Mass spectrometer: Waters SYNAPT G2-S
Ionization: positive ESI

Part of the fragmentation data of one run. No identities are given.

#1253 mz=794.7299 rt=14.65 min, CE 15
| m/z | rel. int. |
|---|---|
| 794.7352 | 44 |
| 789.9017 | 52 |
| 789.0157 | 51 |
| 787.2073 | 97 |
| 784.2371 | 46 |
| 783.9632 | 51 |
| 777.5794 | 44 |
| 761.7120 | 55 |
| 757.4416 | 49 |
| 755.7455 | 66 |
| 746.3706 | 50 |
| 741.6003 | 56 |
| 718.0896 | 54 |
| 696.7110 | 49 |
| 562.6011 | 44 |
| 559.1158 | 48 |
| 183.1142 | 53 |
| 136.0754 | 76 |
| 129.1054 | 56 |
| 120.0810 | 81 |
| 115.0836 | 49 |
| 110.0718 | 100 |

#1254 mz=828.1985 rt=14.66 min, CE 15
| m/z | rel. int. |
|---|---|
| 826.2100 | 57 |
| 826.1816 | 36 |
| 823.2512 | 43 |
| 819.9266 | 72 |
| 816.6036 | 63 |
| 815.2362 | 35 |
| 812.3733 | 41 |
| 797.7565 | 39 |
| 771.5817 | 35 |
| 766.1364 | 56 |
| 762.3639 | 34 |
| 757.5981 | 34 |
| 712.7638 | 37 |
| 689.0057 | 45 |
| 674.9410 | 38 |
| 661.5287 | 35 |
| 645.3295 | 58 |
| 326.1695 | 39 |
| 195.0846 | 41 |
| 136.0754 | 35 |
| 120.0811 | 100 |
| 110.0702 | 46 |

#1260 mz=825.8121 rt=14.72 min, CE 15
| m/z | rel. int. |
|---|---|
| 823.6902 | 33 |
| 820.2175 | 27 |
| 819.8630 | 49 |
| 819.2030 | 25 |
| 815.2953 | 39 |
| 808.4219 | 28 |
| 786.7219 | 33 |
| 786.0809 | 24 |
| 773.6105 | 43 |
| 765.7234 | 23 |
| 758.3931 | 23 |
| 755.9093 | 28 |
| 751.1769 | 29 |
| 745.7156 | 28 |
| 731.1804 | 24 |
| 695.3704 | 29 |
| 653.3389 | 27 |
| 141.0689 | 24 |
| 136.0744 | 30 |
| 129.1019 | 100 |
| 120.0830 | 59 |
| 110.0723 | 78 |

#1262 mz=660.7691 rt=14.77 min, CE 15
| m/z | rel. int. |
|---|---|
| 658.8442 | 22 |
| 638.3502 | 29 |
| 551.3306 | 21 |
| 524.4904 | 22 |
| 495.2699 | 22 |
| 450.2003 | 38 |
| 396.2221 | 22 |
| 393.9290 | 28 |
| 385.7782 | 20 |
| 296.1112 | 30 |
| 240.1351 | 38 |
| 232.9373 | 30 |
| 226.1227 | 25 |
| 213.1785 | 35 |
| 212.9406 | 26 |
| 204.8287 | 21 |
| 161.9463 | 20 |
| 136.0954 | 43 |
| 129.1026 | 100 |
| 120.0821 | 21 |
| 113.8559 | 32 |
| 109.8763 | 21 |

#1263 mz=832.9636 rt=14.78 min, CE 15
| m/z | rel. int. |
|---|---|
| 830.9262 | 23 |
| 826.9542 | 24 |
| 826.6777 | 20 |
| 823.4456 | 19 |
| 818.4438 | 21 |
| 806.6715 | 18 |
| 800.5766 | 30 |
| 779.1709 | 19 |
| 708.3406 | 35 |
| 357.0619 | 22 |
| 355.0698 | 100 |
| 342.0236 | 19 |
| 341.0185 | 28 |
| 282.0514 | 20 |
| 281.0527 | 71 |
| 281.0474 | 24 |
| 266.9979 | 37 |
| 226.1186 | 22 |
| 221.0800 | 24 |
| 147.0673 | 20 |
| 136.0763 | 27 |
| 129.1016 | 24 |

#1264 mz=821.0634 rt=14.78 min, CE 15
| m/z | rel. int. |
|---|---|
| 818.3074 | 54 |
| 811.4724 | 81 |
| 806.2687 | 48 |
| 799.1057 | 55 |
| 796.4020 | 48 |
| 786.1098 | 48 |
| 786.0545 | 63 |
| 783.4244 | 80 |
| 776.6656 | 100 |
| 774.1378 | 50 |
| 768.5862 | 47 |
| 767.0571 | 50 |
| 732.7745 | 93 |
| 716.1142 | 58 |
| 695.3307 | 64 |
| 657.1663 | 58 |
| 587.5708 | 76 |
| 416.9632 | 46 |
| 237.1295 | 53 |
| 136.0748 | 53 |
| 129.1033 | 96 |
| 120.0807 | 58 |

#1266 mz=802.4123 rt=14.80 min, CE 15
| m/z | rel. int. |
|---|---|
| 800.5149 | 46 |
| 793.8854 | 42 |
| 792.5887 | 41 |
| 790.1044 | 42 |
| 784.2053 | 37 |
| 775.5267 | 38 |
| 769.6639 | 49 |
| 759.7151 | 47 |
| 738.3698 | 44 |
| 724.8445 | 34 |
| 704.6091 | 52 |
| 650.0464 | 35 |
| 644.2260 | 35 |
| 638.2706 | 37 |
| 538.6057 | 37 |
| 501.9301 | 36 |
| 260.0099 | 53 |
| 231.0836 | 40 |
| 167.0804 | 33 |
| 147.0793 | 35 |
| 129.1044 | 100 |
| 110.0711 | 88 |

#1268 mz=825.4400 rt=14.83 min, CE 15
| m/z | rel. int. |
|---|---|
| 825.4446 | 47 |
| 821.0885 | 100 |
| 820.2807 | 34 |
| 818.9162 | 43 |
| 810.2571 | 36 |
| 806.2263 | 37 |
| 791.7257 | 41 |
| 777.5488 | 34 |
| 758.7766 | 40 |
| 756.9122 | 42 |
| 756.6556 | 36 |
| 675.6293 | 37 |
| 439.7649 | 33 |
| 235.1342 | 48 |
| 228.8187 | 48 |
| 163.0605 | 32 |
| 162.0747 | 33 |
| 156.9023 | 42 |
| 144.0658 | 42 |
| 130.0123 | 80 |
| 129.1032 | 53 |
| 100.0378 | 40 |

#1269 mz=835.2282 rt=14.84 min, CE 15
| m/z | rel. int. |
|---|---|
| 833.6714 | 49 |
| 833.4258 | 65 |
| 833.3438 | 58 |
| 831.7567 | 49 |
| 830.4460 | 56 |
| 829.1481 | 55 |
| 821.6479 | 51 |
| 817.8701 | 51 |
| 794.9375 | 46 |
| 787.8128 | 71 |
| 784.5560 | 58 |
| 730.8602 | 47 |
| 714.0643 | 48 |
| 644.8509 | 49 |
| 357.0689 | 56 |
| 356.0677 | 87 |
| 355.0738 | 83 |
| 281.0531 | 68 |
| 221.0858 | 52 |
| 129.1037 | 100 |
| 129.0991 | 59 |
| 110.0707 | 55 |

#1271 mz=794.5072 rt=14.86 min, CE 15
| m/z | rel. int. |
|---|---|
| 792.9611 | 41 |
| 791.7151 | 47 |
| 788.2111 | 51 |
| 778.3771 | 54 |
| 773.3984 | 40 |
| 771.9327 | 49 |
| 765.9469 | 44 |
| 759.4100 | 42 |
| 756.0853 | 42 |
| 754.1310 | 46 |
| 745.9946 | 40 |
| 740.8016 | 44 |
| 720.7571 | 57 |
| 710.8509 | 75 |
| 698.5089 | 53 |
| 650.6840 | 61 |
| 590.6592 | 64 |
| 316.1776 | 38 |
| 312.1627 | 42 |
| 242.1142 | 41 |
| 129.1028 | 100 |
| 110.0711 | 69 |

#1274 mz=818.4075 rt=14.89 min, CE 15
| m/z | rel. int. |
|---|---|
| 818.4043 | 44 |
| 816.0114 | 35 |
| 811.9729 | 63 |
| 809.8837 | 36 |
| 807.0146 | 65 |
| 783.2965 | 36 |
| 777.9210 | 45 |
| 773.0399 | 46 |
| 771.5036 | 36 |
| 762.5330 | 44 |
| 752.2745 | 58 |
| 747.7864 | 36 |
| 499.1203 | 43 |
| 324.7551 | 34 |
| 293.9883 | 43 |
| 216.2208 | 44 |
| 214.0087 | 42 |
| 153.0693 | 47 |
| 151.0761 | 62 |
| 129.1036 | 100 |
| 120.0817 | 53 |
| 102.9936 | 40 |

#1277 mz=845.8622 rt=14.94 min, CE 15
| m/z | rel. int. |
|---|---|
| 843.3890 | 41 |
| 843.1945 | 59 |
| 832.7302 | 40 |
| 826.6778 | 53 |
| 826.5836 | 45 |
| 818.9579 | 51 |
| 809.4282 | 53 |
| 806.0676 | 41 |
| 793.9244 | 53 |
| 789.1716 | 43 |
| 770.9310 | 47 |
| 769.6203 | 42 |
| 761.3591 | 51 |
| 757.3739 | 50 |
| 756.9375 | 56 |
| 755.2704 | 40 |
| 656.1891 | 58 |
| 615.8225 | 43 |
| 226.1545 | 42 |
| 226.1208 | 55 |
| 120.0808 | 45 |
| 110.0714 | 100 |
